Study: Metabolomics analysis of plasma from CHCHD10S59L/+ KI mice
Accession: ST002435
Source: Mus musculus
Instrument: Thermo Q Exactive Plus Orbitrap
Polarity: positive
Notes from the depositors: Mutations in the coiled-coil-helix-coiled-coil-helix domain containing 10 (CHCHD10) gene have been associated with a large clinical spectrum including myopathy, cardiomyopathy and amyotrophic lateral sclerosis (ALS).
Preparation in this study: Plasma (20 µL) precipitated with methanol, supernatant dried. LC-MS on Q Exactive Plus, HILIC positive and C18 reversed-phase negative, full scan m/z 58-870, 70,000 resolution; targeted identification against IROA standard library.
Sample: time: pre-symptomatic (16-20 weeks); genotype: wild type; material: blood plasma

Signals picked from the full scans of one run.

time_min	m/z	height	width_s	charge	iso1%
9.96	303.884	2.8e6	1	1	5
9.96	325.249	2.5e6	4	-	-
9.96	132.077	2.3e6	5	-	-
9.97	494.325	2.1e7	5	1	27
9.98	296.259	3.2e6	4	-	-
9.99	482.325	5.9e6	3	1	25
9.99	182.986	3.6e6	7	1	5
10.00	139.988	3.5e6	2	1	4
10.00	282.280	4.0e6	3	1	19
10.01	508.377	3.0e6	3	1	28
10.05	540.367	2.1e6	3	1	29
10.06	290.127	2.4e6	10	2	32
10.08	534.320	3.1e6	6	1	27
10.11	468.309	6.9e6	3	1	24
10.12	116.071	2.5e6	13	-	-
10.13	162.113	2.7e8	5	1	8
10.13	58.066	2.7e6	2	-	-
10.14	116.071	2.5e6	2	-	-
10.15	58.066	3.8e6	1	-	-
10.15	538.352	2.7e6	7	1	28
10.16	279.192	4.2e6	4	1	15
10.16	158.118	5.0e7	5	1	9
10.17	235.166	1.8e7	3	1	10
10.17	482.362	5.9e6	3	1	28
10.17	119.084	3.4e6	5	1	7
10.17	156.042	2.9e6	4	-	-
10.17	257.148	2.6e6	2	1	12
10.17	275.197	2.5e6	3	1	14
10.17	140.068	2.3e6	5	-	-
10.18	118.087	8.4e8	5	1	6
10.18	138.055	3.6e7	5	1	7
10.20	550.315	6.5e6	3	1	33
10.24	248.150	3.6e6	5	1	12
10.27	512.336	2.5e6	3	1	28
10.28	536.336	9.8e6	7	1	30
10.30	550.315	8.0e6	5	1	29
10.33	534.320	2.7e7	5	1	29
10.33	267.664	2.5e6	4	-	-
10.36	144.102	1.7e8	4	1	8
10.41	510.320	2.4e6	9	-	-
10.44	550.315	5.2e7	4	1	29
10.46	538.352	2.4e6	7	1	29
10.51	161.092	4.1e6	4	1	7
10.58	550.315	1.3e7	3	1	28
10.64	548.300	2.6e6	4	1	28
10.68	173.092	1.4e7	4	1	8
10.68	145.097	3.5e6	4	1	7
10.74	175.108	3.3e6	17	1	8
10.74	566.310	2.5e6	4	1	30
10.77	176.103	4.8e6	4	1	7
10.77	159.077	4.5e6	4	1	7
10.78	552.331	1.8e7	7	-	-
10.79	553.334	5.2e6	7	-	-
10.90	511.818	3.1e6	3	2	64
11.01	566.310	2.8e6	7	1	29
11.02	276.102	7.8e6	4	1	11
11.03	218.086	6.0e6	5	1	10
11.03	166.054	4.0e6	5	1	6
11.03	511.818	2.7e6	3	2	72
11.05	217.082	6.9e7	5	-	-
11.05	189.087	1.8e7	5	1	8
11.07	302.020	4.8e6	9	1	11
11.07	344.015	2.5e6	9	1	11
11.08	346.010	3.7e7	9	1	11
11.32	568.326	2.2e6	5	1	29
11.44	293.099	6.1e6	2	1	11
11.59	438.227	2.1e6	4	1	20
11.85	412.211	3.5e6	5	1	19
11.94	424.211	2.4e6	4	1	19
12.02	412.211	2.5e7	5	1	18
12.05	476.797	2.6e7	5	2	57
12.05	428.206	2.2e6	4	1	18
12.05	468.237	2.6e6	4	1	23
12.14	475.789	4.3e6	5	2	52
12.25	469.789	2.4e6	5	2	56
12.27	462.782	4.8e7	4	2	55
12.44	398.195	4.5e6	5	1	18
12.48	455.774	3.3e6	5	-	-
12.59	441.758	3.3e6	7	2	49
12.64	427.742	5.5e6	11	2	50
12.64	448.766	6.2e6	13	2	50
12.68	265.112	4.1e6	5	-	-
12.68	122.072	2.3e6	5	1	8
12.80	434.750	6.8e6	14	2	53
12.86	427.742	7.7e6	7	2	50
13.15	112.087	3.1e6	5	-	-
13.55	110.072	2.2e6	14	-	-
13.56	156.077	5.6e6	14	-	-
13.60	175.119	8.1e6	6	1	6
13.62	349.019	6.5e6	6	-	-
13.64	351.014	2.4e6	7	1	14
13.90	356.148	3.0e6	7	1	14
14.19	126.103	6.1e6	5	1	7
14.20	109.077	3.9e6	6	1	7
14.25	291.013	3.6e6	5	1	10
14.63	147.113	3.7e6	6	-	-
16.42	258.111	2.9e7	4	1	9
16.71	343.666	1.8e7	5	2	37
17.74	315.635	2.3e6	4	2	32
17.89	189.160	6.8e6	2	1	9
18.00	177.087	6.4e6	21	1	7
18.00	346.010	3.9e6	39	-	-
18.20	235.093	2.3e6	34	1	11
18.20	293.099	2.2e6	27	1	14
